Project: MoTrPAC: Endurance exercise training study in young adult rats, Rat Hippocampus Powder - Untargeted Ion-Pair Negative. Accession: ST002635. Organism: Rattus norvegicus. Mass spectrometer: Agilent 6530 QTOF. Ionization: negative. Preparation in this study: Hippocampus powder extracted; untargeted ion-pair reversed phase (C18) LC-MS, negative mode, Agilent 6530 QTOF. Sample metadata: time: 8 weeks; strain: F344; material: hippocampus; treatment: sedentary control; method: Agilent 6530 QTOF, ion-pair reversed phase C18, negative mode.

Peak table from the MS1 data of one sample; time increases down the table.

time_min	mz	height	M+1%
8.00	1139.021	2.1e3	-
8.00	444.983	1.8e3	-
8.00	268.898	1.6e3	-
8.00	817.999	1.5e3	-
8.00	797.073	1.4e3	-
8.00	410.005	1.4e3	-
8.00	1091.091	1.2e3	-
8.00	970.057	1.2e3	-
8.00	738.998	1.2e3	-
8.00	577.017	1.1e3	-
8.00	724.114	1.0e3	-
8.00	730.071	9.9e2	-
8.00	78.953	9.6e2	-
8.00	764.009	9.5e2	-
8.02	1097.063	4.0e3	-
8.02	1080.582	2.8e3	-
8.02	769.018	2.6e3	48
8.02	1084.069	2.5e3	100
8.02	1073.581	2.2e3	-
8.02	348.063	2.2e3	-
8.02	1076.565	2.2e3	80
8.02	459.988	1.9e3	-
8.02	810.984	1.8e3	-
8.02	1065.574	1.8e3	122
8.02	899.069	1.7e3	-
8.02	1134.032	1.7e3	-
8.02	59.010	1.5e3	-
8.02	446.934	1.4e3	-
8.02	1102.564	1.4e3	-
8.02	914.042	1.4e3	-
8.02	1087.555	1.3e3	-
8.02	829.996	1.1e3	-
8.04	1133.045	4.9e3	-
8.04	754.007	3.0e3	-
8.04	983.926	2.2e3	-
8.04	1091.573	2.1e3	112
8.04	910.059	2.0e3	87
8.04	1095.562	1.7e3	-
8.04	917.562	1.4e3	-
8.04	895.046	1.3e3	-
8.04	541.984	1.3e3	-
8.04	1039.967	1.2e3	-
8.04	518.004	1.2e3	-
8.09	1118.121	4.7e3	-
8.09	717.071	3.1e3	32
8.09	833.067	2.5e3	-
8.09	384.033	2.4e3	-
8.09	917.050	1.7e3	-
8.09	348.043	1.6e3	-
8.09	461.976	1.5e3	-
8.09	826.050	1.5e3	-
8.09	830.054	1.2e3	-
8.09	1154.109	1.2e3	-
8.09	902.030	1.0e3	-
8.09	734.083	9.9e2	-
8.10	817.057	3.8e3	-
8.10	542.020	9.7e2	-
8.12	1084.121	1.7e3	-
8.12	1062.135	1.0e3	67
8.12	684.062	9.9e2	-
8.13	699.074	3.0e3	-
8.15	721.057	1.6e3	-
8.15	463.011	1.4e3	-
8.15	469.020	9.9e2	-
8.15	852.033	9.4e2	-
8.17	983.994	3.0e3	34
8.17	743.038	1.3e3	-
8.17	1069.105	1.1e3	55
8.28	61.989	4.9e3	-
8.28	507.973	1.0e3	-
8.30	356.103	1.4e3	-
8.35	434.071	1.2e3	-
8.35	358.198	1.0e3	-
8.37	658.262	1.3e3	-
8.38	130.945	1.8e3	-
8.38	422.997	1.2e3	-
8.40	505.001	1.1e3	-
8.47	1163.102	2.6e3	-
8.47	668.112	1.1e3	-
8.47	1035.146	1.0e3	-
8.48	899.623	3.6e3	-
8.48	1098.099	2.6e3	45
8.48	666.102	1.9e3	-
8.48	670.092	1.5e3	-
8.48	1161.143	1.5e3	-
8.48	953.145	1.4e3	-
8.48	1087.152	1.3e3	-
8.48	607.088	1.3e3	-
8.48	67.032	1.3e3	-
8.48	445.031	1.1e3	-
8.48	66.701	1.1e3	-
8.48	653.139	9.5e2	-
8.50	1056.186	2.9e3	45
8.50	889.135	2.5e3	68
8.50	62.333	2.2e3	-
8.50	102.236	1.8e3	-
8.50	1013.162	1.7e3	-
8.50	81.751	1.4e3	-
8.50	1077.181	1.4e3	-
8.50	64.747	1.4e3	-
8.50	576.073	1.4e3	-
8.50	62.014	1.4e3	-
8.50	809.059	1.3e3	-
8.50	51.228	1.1e3	-
8.50	64.311	1.1e3	-
8.50	151.317	9.9e2	-
8.50	63.081	9.7e2	-
8.52	59.880	4.5e3	-
8.52	61.062	3.5e3	-
8.52	61.114	3.3e3	-
8.52	63.455	3.0e3	-
8.52	79.209	2.7e3	-
8.52	80.625	2.7e3	-
8.52	80.565	2.4e3	-
8.52	61.009	2.3e3	-
8.52	61.221	2.3e3	-
8.52	62.281	2.1e3	-
8.52	61.856	1.9e3	-
8.52	1071.154	1.9e3	-
8.52	79.383	1.9e3	-
8.52	319.038	1.8e3	-
8.52	80.684	1.7e3	-
8.52	91.794	1.7e3	-
8.52	89.651	1.6e3	-
8.52	124.456	1.6e3	-
8.52	100.678	1.6e3	-
8.52	79.148	1.5e3	-
8.52	61.736	1.4e3	-
8.52	81.990	1.4e3	-
8.52	75.091	1.4e3	-
8.52	79.509	1.2e3	-
8.52	106.439	1.2e3	-
8.52	125.516	1.2e3	-
8.52	126.578	1.2e3	-
8.52	107.633	1.1e3	-
8.52	63.185	1.0e3	-
8.53	59.802	3.9e3	-
8.53	60.116	3.5e3	-
8.53	1059.158	3.4e3	69
8.53	504.046	3.4e3	-
8.53	60.010	3.2e3	-
8.53	60.038	3.2e3	-
8.53	79.268	3.0e3	-
8.53	61.696	2.9e3	-
8.53	89.743	2.8e3	-
8.53	59.853	2.8e3	-
8.53	80.506	2.7e3	-
8.53	78.961	2.5e3	-
8.53	61.167	2.5e3	-
8.53	60.064	2.5e3	-
8.53	124.244	2.3e3	-
8.53	461.996	2.0e3	-
8.53	100.807	1.8e3	-
8.53	80.446	1.7e3	-
8.53	60.905	1.6e3	-
8.53	447.987	1.6e3	-
8.53	793.044	1.5e3	-
8.53	60.953	1.5e3	-
8.53	103.609	1.5e3	-
8.53	74.231	1.4e3	-
8.53	89.696	1.3e3	-
8.53	60.747	1.3e3	-
8.53	62.494	1.3e3	-
8.53	80.743	1.3e3	-
8.53	61.272	1.2e3	-
8.53	63.346	1.1e3	-
8.53	126.472	1.1e3	-
8.53	63.132	1.0e3	-
8.53	89.560	9.9e2	-
8.53	1033.990	9.6e2	-
8.55	587.149	4.8e3	30
8.55	59.907	3.2e3	-
8.55	61.617	3.2e3	-
8.55	61.776	2.1e3	-
8.55	60.825	1.9e3	-
8.55	60.787	1.7e3	-
8.55	91.887	1.6e3	-
8.55	102.107	1.6e3	-
8.55	91.701	1.5e3	-
8.55	126.792	1.4e3	-
8.55	90.767	1.4e3	-
8.55	60.863	1.3e3	-
8.55	102.042	1.2e3	-
8.55	90.814	1.2e3	-
8.55	51.300	1.1e3	-
8.55	91.936	1.1e3	-
8.55	76.084	1.0e3	-
8.57	1096.102	4.3e3	39
8.57	1070.149	3.6e3	94
8.57	888.631	3.5e3	-
8.57	885.624	2.9e3	-
8.57	896.616	2.0e3	75
8.57	62.227	2.0e3	-
8.57	61.538	1.9e3	-
8.57	81.872	1.6e3	-
8.57	81.812	1.6e3	-
8.57	65.234	1.4e3	-
8.57	558.067	1.2e3	-
8.57	63.563	1.2e3	-
8.57	83.183	1.2e3	-
